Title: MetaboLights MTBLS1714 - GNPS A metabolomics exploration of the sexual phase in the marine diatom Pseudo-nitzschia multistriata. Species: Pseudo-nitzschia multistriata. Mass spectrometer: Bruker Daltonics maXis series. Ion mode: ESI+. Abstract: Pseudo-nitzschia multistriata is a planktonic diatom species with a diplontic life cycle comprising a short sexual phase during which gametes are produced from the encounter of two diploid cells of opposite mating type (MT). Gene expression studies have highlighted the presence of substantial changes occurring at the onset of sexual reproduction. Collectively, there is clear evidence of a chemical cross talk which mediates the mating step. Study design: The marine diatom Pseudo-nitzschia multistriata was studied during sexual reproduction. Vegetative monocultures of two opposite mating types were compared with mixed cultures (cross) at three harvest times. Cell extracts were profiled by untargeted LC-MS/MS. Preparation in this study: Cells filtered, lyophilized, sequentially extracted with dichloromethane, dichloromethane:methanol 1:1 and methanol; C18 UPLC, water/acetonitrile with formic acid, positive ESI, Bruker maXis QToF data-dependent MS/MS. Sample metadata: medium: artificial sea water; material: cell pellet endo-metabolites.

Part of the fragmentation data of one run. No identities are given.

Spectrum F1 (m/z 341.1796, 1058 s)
Abundant [above 20% of base peak]:
341.1793
Less abundant [5-20%]:
119.0172
Low abundance [below 5%]:
123.1172

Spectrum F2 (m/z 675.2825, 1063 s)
Abundant [above 20% of base peak]:
675.2822
Low abundance [below 5%]:
83.0494 109.1013 149.0965 181.0266 409.1747

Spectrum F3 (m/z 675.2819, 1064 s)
Abundant [above 20% of base peak]:
675.2828
Low abundance [below 5%]:
109.1015 149.0961 181.0271 409.1754

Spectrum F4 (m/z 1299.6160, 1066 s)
Abundant [above 20% of base peak]:
455.1360 605.2407 661.3027 662.3065
Less abundant [5-20%]:
456.1392 606.2435 663.3091
Low abundance [below 5%]:
549.1772 561.2142 607.2458 633.3090 634.3094 1299.6144

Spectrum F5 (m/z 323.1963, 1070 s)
Abundant [above 20% of base peak]:
323.1957
Low abundance [below 5%]:
81.0696 137.1323

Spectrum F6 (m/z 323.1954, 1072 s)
Abundant [above 20% of base peak]:
323.1961
Low abundance [below 5%]:
81.0699 321.2411

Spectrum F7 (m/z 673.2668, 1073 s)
Abundant [above 20% of base peak]:
673.2667
Less abundant [5-20%]:
109.1013 471.1313
Low abundance [below 5%]:
91.0550

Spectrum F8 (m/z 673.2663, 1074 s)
Abundant [above 20% of base peak]:
673.2664
Low abundance [below 5%]:
109.1012

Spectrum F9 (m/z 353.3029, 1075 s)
Abundant [above 20% of base peak]:
353.3031
Less abundant [5-20%]:
95.0856

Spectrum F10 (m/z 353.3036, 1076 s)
Abundant [above 20% of base peak]:
353.3030
Less abundant [5-20%]:
81.0701 95.0856 123.1170 245.2261
Low abundance [below 5%]:
263.2375

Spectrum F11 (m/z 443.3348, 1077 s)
Abundant [above 20% of base peak]:
443.3343
Low abundance [below 5%]:
297.2786 377.2654

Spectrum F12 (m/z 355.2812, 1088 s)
Abundant [above 20% of base peak]:
355.2828
Less abundant [5-20%]:
353.3026

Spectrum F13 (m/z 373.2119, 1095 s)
Abundant [above 20% of base peak]:
373.2119
Less abundant [5-20%]:
120.0578 340.3208

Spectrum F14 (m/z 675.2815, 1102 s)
Abundant [above 20% of base peak]:
349.2113 675.2819
Less abundant [5-20%]:
350.2148 673.3033
Low abundance [below 5%]:
109.1016 149.0960 371.2539 373.2097

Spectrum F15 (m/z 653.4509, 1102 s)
Abundant [above 20% of base peak]:
349.2118 350.2150
Less abundant [5-20%]:
541.1747 597.2368 598.2411
Low abundance [below 5%]:
83.0493 147.1170 163.1124 351.2186 353.0170 542.1796

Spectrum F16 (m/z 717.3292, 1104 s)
Abundant [above 20% of base peak]:
717.3289
Less abundant [5-20%]:
181.0263 644.2645 657.2707 675.2826
Low abundance [below 5%]:
83.0487 676.2873

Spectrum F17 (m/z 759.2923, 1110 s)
Abundant [above 20% of base peak]:
759.2906
Less abundant [5-20%]:
184.0735
Low abundance [below 5%]:
349.2115

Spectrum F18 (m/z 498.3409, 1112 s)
Abundant [above 20% of base peak]:
340.3217 498.3409
Less abundant [5-20%]:
81.0698 123.1183 226.9521 283.2635 312.2549 341.3246 496.4350
Low abundance [below 5%]:
102.0909

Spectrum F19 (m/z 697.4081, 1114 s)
Abundant [above 20% of base peak]:
697.4080
Low abundance [below 5%]:
619.3750

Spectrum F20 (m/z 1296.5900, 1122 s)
Abundant [above 20% of base peak]:
659.2893 660.2928 977.4394 977.9411
Less abundant [5-20%]:
661.2957 978.4429 978.9444 1296.5914
Low abundance [below 5%]:
391.1659 659.7905 662.2980 979.4462

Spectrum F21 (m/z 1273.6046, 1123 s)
Abundant [above 20% of base peak]:
337.0247 393.0875 525.1816 581.2443 637.3073 638.3105
Less abundant [5-20%]:
147.1174 239.0476 338.0284 394.0908 469.1191 526.1851 582.2479 639.3135 1273.6061
Low abundance [below 5%]:
83.0493 227.0476 295.1105 413.0563 470.1221 527.1880 583.2501

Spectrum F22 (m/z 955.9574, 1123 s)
Abundant [above 20% of base peak]:
337.0248 581.2440 637.3066 638.3101
Less abundant [5-20%]:
83.0493 147.1174 239.0476 338.0281 393.0874 525.1813 582.2473 639.3127
Low abundance [below 5%]:
151.0159 163.0158 175.0161 227.0475 260.9931 394.0909 413.0561 469.1187 526.1845 583.2503

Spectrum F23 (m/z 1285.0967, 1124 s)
Abundant [above 20% of base peak]:
337.0246 393.0873 525.1815 581.2437 637.3071 638.3099 659.2885 660.2922
Less abundant [5-20%]:
239.0477 394.0905 469.1186 526.1848 582.2474 639.3130 661.2946 1273.6058 1274.6090 1275.6116
Low abundance [below 5%]:
147.1172 295.1101 338.0278 583.2509

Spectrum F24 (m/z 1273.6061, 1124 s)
Abundant [above 20% of base peak]:
337.0248 393.0876 525.1816 581.2443 637.3071 638.3102
Less abundant [5-20%]:
147.1173 239.0476 338.0283 394.0910 469.1189 526.1851 582.2476 639.3131 1273.6058
Low abundance [below 5%]:
83.0494 227.0476 295.1105 413.0563 470.1225 527.1877 583.2504

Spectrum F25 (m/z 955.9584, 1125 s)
Abundant [above 20% of base peak]:
337.0244 581.2441 637.3068 638.3103
Less abundant [5-20%]:
83.0493 147.1172 239.0474 338.0279 393.0871 525.1813 582.2477 639.3133
Low abundance [below 5%]:
141.0703 151.0157 163.0160 175.0160 227.0473 260.9928 394.0906 469.1183 526.1849 583.2510

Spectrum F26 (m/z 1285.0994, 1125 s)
Abundant [above 20% of base peak]:
337.0247 393.0875 525.1815 581.2441 637.3068 638.3104 659.2888 660.2924
Less abundant [5-20%]:
239.0473 469.1192 526.1848 582.2476 639.3140 661.2951 1273.6063 1274.6093 1275.6132
Low abundance [below 5%]:
147.1172 295.1107 338.0286 394.0908 583.2498

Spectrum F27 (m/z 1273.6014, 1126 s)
Abundant [above 20% of base peak]:
337.0244 393.0871 525.1810 581.2436 637.3064 638.3096
Less abundant [5-20%]:
147.1174 239.0475 338.0279 394.0904 469.1184 526.1845 582.2469 639.3125 1273.6047
Low abundance [below 5%]:
83.0494 227.0473 295.1101 413.0559 470.1215 527.1873 583.2498

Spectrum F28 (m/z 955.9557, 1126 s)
Abundant [above 20% of base peak]:
337.0243 581.2433 637.3060 638.3093
Less abundant [5-20%]:
83.0492 147.1172 227.0473 239.0475 338.0278 393.0868 525.1808 582.2469 639.3124
Low abundance [below 5%]:
141.0702 163.0159 169.0764 175.0159 260.9930 394.0901 469.1181 526.1847 583.2499

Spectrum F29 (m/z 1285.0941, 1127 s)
Abundant [above 20% of base peak]:
337.0241 393.0867 525.1803 581.2432 637.3058 638.3091 659.2877 660.2910
Less abundant [5-20%]:
239.0472 469.1180 526.1838 582.2468 639.3126 661.2946 1273.6030 1274.6068 1275.6101
Low abundance [below 5%]:
147.1172 338.0277 394.0899 470.1211 583.2493

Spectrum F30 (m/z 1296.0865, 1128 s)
Abundant [above 20% of base peak]:
659.2878 660.2911 977.4375 977.9394
Less abundant [5-20%]:
661.2942 978.4408 978.9428
Low abundance [below 5%]:
391.1650 637.3064 659.7897 662.2963 979.4451

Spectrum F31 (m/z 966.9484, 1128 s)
Abundant [above 20% of base peak]:
337.0240 581.2433 637.3057 638.3095 659.2879 660.2913
Less abundant [5-20%]:
83.0492 147.1170 239.0467 338.0274 393.0869 525.1801 582.2466 639.3119 661.2943
Low abundance [below 5%]:
163.0156 175.0158 227.0470 394.0901 469.1182 526.1841 643.2941

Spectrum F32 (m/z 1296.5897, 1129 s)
Abundant [above 20% of base peak]:
659.2873 660.2909 977.4365 977.9381
Less abundant [5-20%]:
661.2936 978.4396 978.9420 1296.5880
Low abundance [below 5%]:
391.1654 659.7889 662.2971 979.4413

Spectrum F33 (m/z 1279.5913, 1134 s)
Abundant [above 20% of base peak]:
643.2917 644.2946 659.2866 1279.5876
Less abundant [5-20%]:
645.2971 660.2878 961.4407 961.9433 962.4431 969.4365 969.9412 970.4407
Low abundance [below 5%]:
375.1704 391.1644 621.3106 643.7924 651.2871 651.7922 661.2927 962.9405 970.9442 1263.5931

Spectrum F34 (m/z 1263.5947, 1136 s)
Abundant [above 20% of base peak]:
643.2925 644.2960
Less abundant [5-20%]:
645.2987 953.4444 953.9467 954.4493 1263.5958
Low abundance [below 5%]:
375.1707 609.2704 621.3082 643.7955 954.9500

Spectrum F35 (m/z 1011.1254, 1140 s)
Abundant [above 20% of base peak]:
681.4130 682.4165
Less abundant [5-20%]:
681.9148 683.4191
Low abundance [below 5%]:
109.1020 682.9180 684.4213

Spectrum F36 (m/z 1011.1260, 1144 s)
Abundant [above 20% of base peak]:
681.4120 682.4151
Less abundant [5-20%]:
681.9139 683.4193
Low abundance [below 5%]:
109.1012 682.9182 684.4222

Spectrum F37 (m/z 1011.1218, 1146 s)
Abundant [above 20% of base peak]:
681.4120 682.4152
Less abundant [5-20%]:
681.9136 683.4182
Low abundance [below 5%]:
109.1013 682.9163 684.4220

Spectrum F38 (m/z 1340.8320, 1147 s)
Abundant [above 20% of base peak]:
681.4109 681.9126 682.4142
Less abundant [5-20%]:
527.3121 603.3807 683.4161
Low abundance [below 5%]:
109.1009 351.2259 449.2784 467.2920 509.3014 528.3162 529.3289 589.3495 604.3825 621.3900 622.3942 663.4013 664.4044 682.9156 684.4211

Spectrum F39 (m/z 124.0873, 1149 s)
Abundant [above 20% of base peak]:
122.0965 124.0871

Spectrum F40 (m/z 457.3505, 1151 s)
Abundant [above 20% of base peak]:
457.3506
Less abundant [5-20%]:
136.0527
Low abundance [below 5%]:
81.0699 123.1176 124.1120

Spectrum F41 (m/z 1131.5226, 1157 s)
Abundant [above 20% of base peak]:
533.2545 593.2758 594.2787
Less abundant [5-20%]:
433.2390 447.2178 460.2254 461.2320 462.2362 505.2233 534.2579 595.2819
Low abundance [below 5%]:
431.1873 434.2443 445.2023 446.2102 448.2213 459.2164 473.2324 491.2421 505.2584 506.2288 564.2375

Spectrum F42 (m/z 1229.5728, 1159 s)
Abundant [above 20% of base peak]:
533.2534 593.2745 594.2779
Less abundant [5-20%]:
460.2251 461.2323 505.2230 534.2578 539.2409 561.2225 595.2801 637.2390
Low abundance [below 5%]:
433.2372 447.2173 459.2169 462.2359 492.2513 506.2246 535.2594 562.2266 605.2110 615.2560 638.2405

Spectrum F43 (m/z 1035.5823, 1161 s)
Abundant [above 20% of base peak]:
533.2536 593.2743 594.2777
Less abundant [5-20%]:
431.1851 433.2383 445.2005 446.2076 447.2163 460.2242 461.2308 505.2219 534.2566 595.2806
Low abundance [below 5%]:
432.1917 434.2426 448.2216 459.2169 462.2347 473.2322 487.2501 506.2262 519.2360

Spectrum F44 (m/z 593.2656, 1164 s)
Abundant [above 20% of base peak]:
403.1913 404.1977 405.2067 417.1706 417.2071 418.2132 419.2223 431.1863 432.1921 433.2380 445.2019 446.2079 447.2160 459.2173 460.2246 461.2322 533.2544
Less abundant [5-20%]:
389.1757 430.1782 431.2224 433.1990 434.2433

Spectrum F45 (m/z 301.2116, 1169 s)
Abundant [above 20% of base peak]:
301.2115
Less abundant [5-20%]:
258.2520
Low abundance [below 5%]:
257.2471

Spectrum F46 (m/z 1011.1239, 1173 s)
Abundant [above 20% of base peak]:
681.4115 682.4149
Less abundant [5-20%]:
683.4177
Low abundance [below 5%]:
109.1013 527.3105 603.3779 681.9137 684.4211

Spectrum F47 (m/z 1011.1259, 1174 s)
Abundant [above 20% of base peak]:
681.4113 682.4147
Less abundant [5-20%]:
683.4180
Low abundance [below 5%]:
109.1011 527.3112 681.9130 684.4214

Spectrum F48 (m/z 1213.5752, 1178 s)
Abundant [above 20% of base peak]:
533.2532 534.2567 593.2745 594.2778
Less abundant [5-20%]:
460.2241 461.2308 505.2222 595.2806
Low abundance [below 5%]:
433.2381 434.2450 446.2079 447.2147 459.2177 462.2349 473.2342 492.2489 506.2271 535.2612 539.2420 565.2781 615.2548 659.3234

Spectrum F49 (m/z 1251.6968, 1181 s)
Abundant [above 20% of base peak]:
533.2542 534.2572 593.2749 594.2783
Less abundant [5-20%]:
460.2243 461.2319 595.2805
Low abundance [below 5%]:
431.1854 433.2380 446.2098 447.2159 459.2156 462.2375 473.2321 487.2487 492.2508 505.2226 506.2276 535.2594 547.2701 564.2366 565.2812

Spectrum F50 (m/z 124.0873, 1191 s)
Abundant [above 20% of base peak]:
122.0965 124.0870

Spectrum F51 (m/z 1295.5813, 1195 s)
Abundant [above 20% of base peak]:
659.2870 660.2907 1295.5846
Less abundant [5-20%]:
661.2934 977.4351 977.9365
Low abundance [below 5%]:
391.1647 637.3052 659.7885 662.2963 677.2974 978.4394 978.9396

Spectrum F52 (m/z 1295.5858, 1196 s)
Abundant [above 20% of base peak]:
659.2864 660.2904 1295.5840
Less abundant [5-20%]:
661.2930
Low abundance [below 5%]:
677.2986 977.4335

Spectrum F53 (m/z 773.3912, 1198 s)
Abundant [above 20% of base peak]:
409.1755 661.3029 773.3909
Less abundant [5-20%]:
113.0963 181.0267 455.1353 662.3049 733.6064 734.6105
Low abundance [below 5%]:
84.0808 226.9502 410.1785

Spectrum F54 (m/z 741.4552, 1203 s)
Abundant [above 20% of base peak]:
741.4539
Low abundance [below 5%]:
195.0026

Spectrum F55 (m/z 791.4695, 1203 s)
Abundant [above 20% of base peak]:
791.4696
Low abundance [below 5%]:
789.4553

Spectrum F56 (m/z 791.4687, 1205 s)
Abundant [above 20% of base peak]:
791.4690
Low abundance [below 5%]:
391.3171

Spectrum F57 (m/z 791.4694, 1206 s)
Abundant [above 20% of base peak]:
791.4684
Low abundance [below 5%]:
391.3182 423.3441

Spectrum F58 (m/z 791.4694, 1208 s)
Abundant [above 20% of base peak]:
791.4684

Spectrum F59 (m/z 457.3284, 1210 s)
Abundant [above 20% of base peak]:
457.3286
Less abundant [5-20%]:
455.3699

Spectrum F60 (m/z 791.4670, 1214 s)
Abundant [above 20% of base peak]:
791.4686

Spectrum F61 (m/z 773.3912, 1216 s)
Abundant [above 20% of base peak]:
773.3896
Less abundant [5-20%]:
409.1739 455.1351 661.3008
Low abundance [below 5%]:
95.0860 113.0958 181.0260 226.9505 410.1780 447.2872 456.1381 662.3049 733.6098

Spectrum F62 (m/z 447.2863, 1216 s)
Abundant [above 20% of base peak]:
445.3644 447.2861

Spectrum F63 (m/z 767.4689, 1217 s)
Abundant [above 20% of base peak]:
767.4683
Low abundance [below 5%]:
81.0704 95.0856 102.0916 113.0965 226.9510 311.2917 368.3515 447.2847 733.6052 765.4525
